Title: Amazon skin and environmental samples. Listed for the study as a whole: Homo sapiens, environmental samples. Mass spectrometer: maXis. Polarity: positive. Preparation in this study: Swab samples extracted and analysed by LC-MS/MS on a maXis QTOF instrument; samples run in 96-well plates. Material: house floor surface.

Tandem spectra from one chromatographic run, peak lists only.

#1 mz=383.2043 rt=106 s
mzs = np.array([181.087, 183.101, 184.099, 209.114, 211.093, 212.103, 213.117, 223.094, 225.110, 226.108, 238.095, 241.102, 313.206, 335.196])
intensities = np.array([3161, 8583, 2544, 1722, 3598, 1645, 2082, 9794, 9999, 1543, 1594, 1671, 1543, 1850])

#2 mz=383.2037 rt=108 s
mzs = np.array([167.081, 181.084, 183.098, 184.991, 197.075, 207.100, 213.122, 223.094, 224.093, 225.073, 225.109, 239.094, 252.116, 363.130])
intensities = np.array([1731, 3022, 6332, 1680, 1680, 1783, 1680, 9999, 2145, 1964, 6406, 1731, 1705, 1911])

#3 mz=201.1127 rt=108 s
mzs = np.array([115.976, 117.094, 118.045, 118.071, 135.078, 136.115, 137.058, 141.027, 156.140, 165.094, 167.112, 181.083, 183.102, 190.084])
intensities = np.array([4758, 4516, 6694, 4677, 4516, 6933, 5161, 5966, 5483, 9999, 4516, 4919, 7904, 4516])

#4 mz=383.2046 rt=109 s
mzs = np.array([129.096, 153.091, 167.073, 180.065, 183.104, 211.095, 223.094, 224.095, 225.109, 226.116, 237.077, 261.061, 264.141, 293.084])
intensities = np.array([1985, 2186, 1759, 1733, 3642, 2362, 9999, 2236, 7563, 2712, 2010, 2010, 2186, 1759])

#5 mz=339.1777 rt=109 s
mzs = np.array([99.043, 102.093, 166.098, 177.095, 179.065, 181.086, 183.099, 184.081, 192.066, 198.077, 201.074, 287.014, 287.108, 323.075])
intensities = np.array([2007, 2038, 1909, 2007, 4143, 9901, 9999, 1942, 2103, 2201, 1844, 2427, 1844, 1844])

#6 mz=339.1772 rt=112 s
mzs = np.array([105.065, 125.098, 167.076, 179.069, 181.083, 183.099, 192.093, 206.058, 206.093, 225.144, 246.120, 318.120, 327.176, 333.114])
intensities = np.array([1648, 2390, 1977, 3022, 8022, 9999, 1648, 3022, 1813, 1813, 1922, 1703, 1813, 1758])

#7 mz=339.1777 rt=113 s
mzs = np.array([139.152, 149.113, 167.081, 177.092, 181.082, 183.099, 191.064, 206.092, 209.091, 216.071, 227.084, 248.042, 337.121, 337.264])
intensities = np.array([2973, 2470, 2741, 2702, 9999, 9379, 2780, 3784, 2624, 2817, 2624, 2934, 2470, 2433])

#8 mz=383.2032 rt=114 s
mzs = np.array([125.090, 130.933, 181.081, 183.099, 184.010, 200.077, 223.094, 225.070, 225.110, 226.067, 226.115, 227.088, 268.088, 282.963])
intensities = np.array([2416, 2676, 3718, 5873, 2342, 2490, 9330, 3791, 9999, 2824, 3493, 2379, 2676, 2527])

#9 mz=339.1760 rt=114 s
mzs = np.array([140.070, 161.076, 165.093, 179.039, 181.085, 183.100, 193.056, 195.060, 199.080, 222.076, 228.116, 235.175, 257.068, 339.179])
intensities = np.array([2048, 2491, 2558, 2252, 9999, 8974, 2558, 3071, 2355, 2149, 2729, 2184, 2048, 2423])

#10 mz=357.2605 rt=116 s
mzs = np.array([183.068, 183.100, 189.091, 199.091, 223.095, 231.029, 247.088, 252.126, 298.040, 307.076, 312.155, 338.093, 355.281, 357.262])
intensities = np.array([3867, 8730, 3315, 4089, 4089, 3647, 3977, 3701, 4475, 3315, 3315, 3923, 9999, 8398])

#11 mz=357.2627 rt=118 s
mzs = np.array([91.059, 111.047, 125.058, 156.142, 175.985, 183.099, 197.078, 197.117, 228.107, 231.038, 237.106, 239.075, 323.235, 355.281])
intensities = np.array([3770, 4346, 3089, 3874, 3140, 7802, 6912, 3352, 3403, 3194, 3036, 3716, 3507, 9999])

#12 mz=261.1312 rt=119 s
mzs = np.array([85.063, 95.084, 125.097, 127.112, 133.066, 155.018, 162.135, 163.119, 199.088, 215.977, 225.144, 229.165, 255.019, 261.132])
intensities = np.array([1190, 1083, 1225, 1101, 1190, 1332, 1048, 1083, 1048, 1315, 1066, 1030, 1066, 9999])

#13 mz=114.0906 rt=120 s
mzs = np.array([85.066, 85.082, 97.033, 111.975, 114.091])
intensities = np.array([1505, 408, 740, 1352, 9999])

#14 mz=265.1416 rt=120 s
mzs = np.array([124.951, 131.049, 132.052, 166.039, 176.059, 209.118, 215.058, 223.103, 225.049, 232.048, 247.136, 249.145, 255.130, 265.141])
intensities = np.array([2956, 2551, 2510, 2712, 2754, 2793, 2590, 2956, 2348, 2429, 2873, 3845, 3442, 9999])

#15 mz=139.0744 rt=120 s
mzs = np.array([79.021, 80.947, 91.053, 97.992, 98.953, 112.083, 115.970, 116.965, 121.030, 121.064, 121.973, 126.957, 139.077])
intensities = np.array([4123, 3332, 4179, 3672, 4238, 2317, 3164, 2712, 9999, 2824, 2712, 2768, 5537])

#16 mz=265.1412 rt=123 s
mzs = np.array([109.101, 125.096, 145.067, 183.105, 189.043, 189.093, 191.020, 191.064, 237.032, 241.105, 257.087, 258.053, 262.067, 265.141])
intensities = np.array([2988, 5327, 3369, 4238, 3205, 3696, 3098, 3423, 3044, 3044, 2988, 3044, 3696, 9999])

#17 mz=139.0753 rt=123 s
mzs = np.array([88.021, 97.062, 98.020, 99.025, 111.043, 116.965, 121.031, 121.063, 121.967, 122.103, 126.045, 131.051, 137.030, 139.073])
intensities = np.array([5561, 4211, 4887, 4284, 4211, 7743, 9999, 4211, 4887, 3908, 3908, 3835, 5864, 7817])

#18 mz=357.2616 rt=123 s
mzs = np.array([151.073, 153.985, 163.109, 181.081, 183.099, 195.064, 195.103, 212.213, 258.009, 321.066, 331.221, 334.941, 355.283, 357.262])
intensities = np.array([3103, 2807, 2759, 2759, 5810, 4187, 2807, 2710, 3398, 2759, 3742, 3203, 9853, 9999])

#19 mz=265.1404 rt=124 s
mzs = np.array([113.135, 145.105, 155.083, 165.134, 166.101, 167.071, 177.039, 180.070, 191.059, 207.103, 227.168, 249.192, 263.234, 265.142])
intensities = np.array([2253, 2529, 4663, 2292, 2805, 2331, 3122, 2490, 2529, 2568, 2331, 2451, 2766, 9999])

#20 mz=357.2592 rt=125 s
mzs = np.array([156.134, 165.087, 167.065, 171.101, 197.084, 210.147, 217.077, 217.112, 225.108, 276.132, 289.119, 315.674, 355.283, 357.259])
intensities = np.array([3008, 4321, 2585, 2881, 3220, 2668, 2627, 2839, 2627, 3432, 2795, 2795, 3855, 9999])

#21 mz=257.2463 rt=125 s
mzs = np.array([99.041, 111.121, 123.118, 133.105, 150.136, 180.083, 183.065, 185.023, 187.008, 187.176, 197.088, 199.060, 221.197, 257.245])
intensities = np.array([3108, 2536, 2464, 2464, 2107, 2107, 2500, 2142, 2107, 2357, 3215, 2285, 2644, 9999])

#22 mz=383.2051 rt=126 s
mzs = np.array([181.084, 183.097, 198.076, 205.145, 209.080, 221.076, 223.098, 224.095, 225.110, 313.206, 335.174, 355.199, 358.214, 358.244])
intensities = np.array([4357, 9145, 2863, 2693, 2734, 4572, 9999, 2905, 8676, 2949, 2905, 3076, 2778, 3120])

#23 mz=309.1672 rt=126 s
mzs = np.array([79.053, 107.080, 109.066, 157.102, 173.106, 179.082, 209.085, 211.169, 223.013, 229.105, 291.248, 307.109, 307.151, 309.171])
intensities = np.array([3786, 3845, 3728, 3964, 3669, 4970, 5327, 4614, 4675, 4023, 9999, 3728, 5737, 4438])

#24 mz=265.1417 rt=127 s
mzs = np.array([97.064, 99.043, 107.086, 159.064, 163.063, 167.047, 167.104, 189.088, 195.081, 209.030, 230.027, 249.107, 263.124, 265.141])
intensities = np.array([3647, 6694, 4248, 2961, 2876, 3261, 2746, 3562, 2790, 2790, 3347, 4206, 4121, 9999])

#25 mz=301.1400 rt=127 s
mzs = np.array([137.063, 141.091, 145.112, 180.094, 200.097, 201.068, 215.057, 217.989, 223.173, 227.075, 231.026, 247.163, 273.068, 301.144])
intensities = np.array([7426, 3625, 3742, 3801, 3274, 4384, 4677, 3391, 3449, 3274, 5439, 5908, 3684, 9999])

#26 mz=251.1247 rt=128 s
mzs = np.array([93.073, 109.101, 113.063, 123.078, 144.106, 152.074, 159.049, 160.038, 174.068, 183.030, 217.083, 217.997, 235.190, 251.125])
intensities = np.array([2510, 2680, 3745, 2807, 3064, 2807, 2639, 3064, 2510, 2680, 2639, 2766, 2724, 9999])

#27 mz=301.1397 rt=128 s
mzs = np.array([95.049, 137.058, 149.099, 177.018, 182.001, 182.055, 204.059, 213.100, 243.029, 265.147, 268.071, 283.169, 299.205, 301.138])
intensities = np.array([2156, 2438, 2191, 2367, 2049, 2297, 2333, 2510, 2226, 3215, 2473, 2651, 2191, 9999])

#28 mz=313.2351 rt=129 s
mzs = np.array([105.028, 137.095, 139.048, 159.114, 166.088, 179.071, 183.099, 211.073, 212.172, 220.110, 237.096, 246.073, 278.154, 313.235])
intensities = np.array([1355, 1512, 1512, 1444, 1332, 1715, 1986, 1377, 1400, 1512, 1355, 1648, 1489, 9999])

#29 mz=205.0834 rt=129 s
mzs = np.array([99.083, 106.080, 120.038, 130.088, 143.103, 145.110, 151.071, 163.944, 165.029, 181.066, 183.111, 187.093, 194.098, 195.089])
intensities = np.array([6110, 7409, 5000, 6110, 5553, 7036, 9999, 7128, 5276, 5741, 6479, 8239, 5645, 5553])

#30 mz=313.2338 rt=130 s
mzs = np.array([91.056, 99.076, 129.049, 141.990, 163.116, 178.027, 185.047, 187.147, 199.021, 235.102, 245.061, 245.082, 255.025, 313.236])
intensities = np.array([1044, 993, 1096, 993, 1147, 1387, 1182, 1027, 1096, 1078, 976, 1387, 1096, 9999])

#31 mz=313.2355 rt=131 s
mzs = np.array([95.085, 121.062, 155.036, 164.045, 173.096, 180.957, 183.101, 184.108, 270.054, 271.111, 279.138, 296.142, 311.148, 313.234])
intensities = np.array([2387, 2110, 2422, 2387, 2387, 2387, 3322, 2527, 2248, 2353, 2041, 2318, 2180, 9999])

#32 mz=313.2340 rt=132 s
mzs = np.array([109.105, 123.114, 153.093, 155.112, 183.100, 210.087, 211.169, 229.111, 234.121, 254.112, 263.083, 273.062, 293.215, 313.234])
intensities = np.array([1371, 1188, 1279, 1645, 1645, 1261, 1188, 1152, 1170, 1316, 1297, 1225, 1152, 9999])

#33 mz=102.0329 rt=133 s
mzs = np.array([79.018, 83.066, 88.025, 89.025, 91.025, 95.951, 96.974, 97.030, 100.032])
intensities = np.array([3664, 3152, 9999, 2088, 2054, 1986, 2054, 6679, 1610])

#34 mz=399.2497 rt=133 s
mzs = np.array([143.012, 180.070, 199.044, 201.060, 213.077, 219.029, 223.093, 225.109, 240.092, 241.022, 288.069, 337.157, 347.189, 399.254])
intensities = np.array([4879, 5358, 4797, 4879, 5757, 5757, 6959, 9999, 5997, 5680, 4958, 5199, 4958, 4958])

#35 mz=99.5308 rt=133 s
mzs = np.array([77.999, 81.068, 81.905, 96.015])
intensities = np.array([9999, 9860, 1917, 9314])

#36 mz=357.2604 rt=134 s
mzs = np.array([167.073, 169.050, 181.088, 183.096, 197.068, 206.106, 229.036, 229.075, 241.195, 257.064, 287.050, 333.143, 355.279, 357.262])
intensities = np.array([2309, 1793, 3496, 2097, 1885, 1824, 1915, 1732, 2127, 2309, 1915, 1763, 2705, 9999])

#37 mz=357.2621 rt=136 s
mzs = np.array([109.108, 125.097, 171.036, 181.080, 183.097, 186.123, 211.090, 217.106, 225.114, 243.026, 281.103, 288.092, 355.281, 357.259])
intensities = np.array([2051, 1830, 2240, 1830, 4731, 2240, 3532, 2776, 2302, 1734, 1798, 2334, 2998, 9999])

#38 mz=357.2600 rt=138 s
mzs = np.array([109.103, 171.101, 181.080, 182.119, 191.144, 199.128, 261.074, 273.118, 301.030, 317.181, 339.150, 349.657, 355.283, 357.262])
intensities = np.array([2181, 2214, 2717, 2147, 2013, 2281, 2147, 2248, 2047, 2013, 3188, 2013, 9999, 9965])

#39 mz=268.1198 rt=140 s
mzs = np.array([113.095, 135.115, 145.103, 155.076, 159.049, 163.005, 170.976, 173.097, 187.100, 207.143, 209.079, 209.120, 221.129, 258.095])
intensities = np.array([7438, 9518, 8174, 8537, 7806, 7438, 8174, 9754, 8292, 8659, 8292, 9999, 7806, 7806])

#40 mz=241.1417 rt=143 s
mzs = np.array([95.053, 135.081, 176.064, 183.062, 186.085, 189.132, 199.060, 211.102, 212.085, 218.041, 219.091, 223.126, 233.106, 241.139])
intensities = np.array([4060, 3515, 3576, 3940, 6484, 3454, 3757, 4182, 5273, 3879, 3635, 6484, 4665, 9999])

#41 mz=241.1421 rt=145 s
mzs = np.array([85.065, 99.045, 100.993, 113.093, 162.097, 181.141, 203.058, 207.106, 210.063, 218.033, 221.123, 222.998, 223.130, 241.139])
intensities = np.array([3032, 5732, 3459, 5639, 4406, 3176, 3269, 2939, 3032, 3933, 2986, 3696, 2939, 9999])

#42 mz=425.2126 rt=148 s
mzs = np.array([84.957, 166.060, 207.103, 219.132, 221.123, 223.094, 225.109, 226.109, 229.088, 239.127, 241.142, 243.159, 267.119, 267.157])
intensities = np.array([2507, 2575, 2541, 2339, 2440, 9999, 7660, 3457, 2541, 2644, 3559, 2339, 2373, 3830])

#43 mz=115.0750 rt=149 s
mzs = np.array([97.067, 115.074])
intensities = np.array([3125, 9999])

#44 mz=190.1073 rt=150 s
mzs = np.array([98.957, 117.053, 143.012, 143.123, 144.966, 149.953, 149.961, 150.966, 158.055, 164.105, 167.978, 168.059, 171.101, 190.106])
intensities = np.array([4587, 4765, 3999, 4646, 5175, 6000, 4824, 4177, 3823, 3999, 9999, 4882, 5883, 5942])

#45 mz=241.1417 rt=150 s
mzs = np.array([95.082, 98.060, 99.042, 115.081, 137.028, 141.093, 147.116, 155.068, 160.055, 189.128, 207.136, 223.096, 225.150, 241.138])
intensities = np.array([2071, 2071, 2132, 2192, 2162, 2102, 2612, 2402, 3842, 2612, 2102, 2071, 4084, 9999])

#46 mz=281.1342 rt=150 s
mzs = np.array([93.069, 97.063, 121.029, 142.986, 149.023, 153.060, 169.096, 205.085, 219.094, 228.068, 259.175, 263.095, 265.133, 281.135])
intensities = np.array([2517, 3999, 2290, 2484, 2387, 2193, 2451, 3515, 2323, 2225, 2451, 3259, 2612, 9999])

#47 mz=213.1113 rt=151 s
mzs = np.array([83.051, 95.086, 125.096, 125.138, 153.093, 167.071, 175.045, 194.088, 195.096, 195.117, 195.146, 197.118, 203.097, 213.109])
intensities = np.array([4438, 5000, 5092, 2990, 7431, 4860, 3037, 3410, 5561, 3318, 3083, 3178, 3178, 9999])

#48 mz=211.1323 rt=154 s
mzs = np.array([120.090, 123.113, 130.089, 135.079, 147.082, 153.090, 165.128, 175.132, 176.150, 189.055, 190.079, 193.085, 193.122, 195.102])
intensities = np.array([5288, 5454, 5454, 7274, 5619, 7352, 6859, 5700, 7352, 5950, 5866, 5619, 9999, 6859])

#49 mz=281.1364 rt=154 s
mzs = np.array([96.058, 97.105, 111.081, 149.098, 153.125, 155.144, 161.069, 191.086, 198.088, 223.096, 263.087, 272.143, 274.101, 281.137])
intensities = np.array([1778, 1907, 1881, 2423, 1700, 1855, 1727, 1881, 1778, 2268, 3608, 1727, 1778, 9999])

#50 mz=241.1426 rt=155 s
mzs = np.array([97.029, 97.066, 101.059, 111.082, 125.099, 149.093, 153.085, 159.099, 166.057, 168.978, 181.050, 194.160, 223.136, 241.141])
intensities = np.array([2644, 2309, 3069, 3374, 2795, 3557, 2614, 3191, 3130, 2127, 3464, 2189, 5107, 9999])

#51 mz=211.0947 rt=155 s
mzs = np.array([99.044, 107.049, 111.068, 124.949, 126.103, 149.096, 163.078, 165.087, 167.112, 183.148, 192.077, 193.120, 209.068, 211.092])
intensities = np.array([4893, 3790, 3999, 3684, 4208, 4893, 3790, 3735, 4051, 4263, 3841, 7683, 3790, 9999])

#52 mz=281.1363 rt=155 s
mzs = np.array([89.058, 97.062, 109.101, 133.101, 165.092, 207.070, 210.098, 223.094, 234.085, 244.183, 245.130, 265.146, 268.091, 281.136])
intensities = np.array([1625, 1428, 1369, 1487, 1409, 1350, 1566, 1448, 1448, 1545, 1369, 2895, 1350, 9999])

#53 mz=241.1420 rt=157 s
mzs = np.array([99.047, 117.058, 123.078, 125.095, 163.079, 181.083, 181.124, 189.097, 210.075, 218.056, 218.100, 223.131, 225.145, 241.141])
intensities = np.array([2798, 1731, 2234, 2052, 1589, 1992, 1428, 1891, 1529, 3681, 1770, 1791, 1449, 9999])

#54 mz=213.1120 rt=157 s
mzs = np.array([94.062, 100.050, 109.106, 135.077, 141.093, 142.063, 167.070, 176.153, 177.097, 177.142, 181.093, 197.043, 201.048, 213.110])
intensities = np.array([3828, 3828, 3772, 3999, 4628, 4514, 9770, 3942, 4284, 3828, 4172, 4172, 5087, 9999])

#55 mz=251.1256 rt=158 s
mzs = np.array([112.091, 120.003, 121.066, 158.058, 163.155, 169.120, 177.993, 194.035, 195.083, 208.126, 220.084, 230.088, 249.107, 251.125])
intensities = np.array([527, 460, 557, 542, 468, 535, 520, 482, 475, 631, 542, 802, 460, 9999])

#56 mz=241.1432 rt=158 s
mzs = np.array([81.071, 99.043, 141.088, 145.110, 149.105, 177.093, 181.048, 181.083, 189.130, 195.142, 205.121, 207.139, 223.103, 241.141])
intensities = np.array([2073, 4274, 3574, 2149, 2383, 2590, 1969, 2539, 2098, 2461, 2073, 2798, 3859, 9999])

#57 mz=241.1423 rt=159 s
mzs = np.array([95.049, 97.027, 101.059, 110.105, 113.061, 123.083, 139.112, 143.105, 149.093, 153.090, 205.127, 207.137, 223.133, 241.141])
intensities = np.array([4702, 2946, 2500, 2262, 2739, 2440, 3303, 2262, 3183, 2739, 2440, 4909, 3005, 9999])

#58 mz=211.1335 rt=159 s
mzs = np.array([93.073, 95.050, 122.105, 135.079, 140.049, 148.994, 150.095, 151.037, 153.099, 165.090, 168.180, 175.113, 193.127, 211.136])
intensities = np.array([6017, 5625, 6643, 8830, 7031, 5547, 5703, 6953, 7816, 5547, 6328, 7660, 5939, 9999])

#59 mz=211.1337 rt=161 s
mzs = np.array([83.087, 99.043, 121.065, 135.117, 137.104, 152.067, 152.117, 153.091, 161.071, 166.113, 167.069, 178.072, 195.067, 211.131])
intensities = np.array([2824, 5449, 3137, 3960, 3881, 3059, 3647, 6625, 2627, 2431, 5410, 2783, 2666, 9999])

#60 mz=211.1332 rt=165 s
mzs = np.array([96.101, 99.043, 109.065, 109.106, 121.066, 123.083, 133.099, 135.082, 165.092, 167.069, 169.122, 193.084, 193.124, 195.100])
intensities = np.array([5119, 9999, 6867, 5421, 5239, 5301, 6384, 7710, 8313, 6202, 6805, 5181, 8012, 7830])
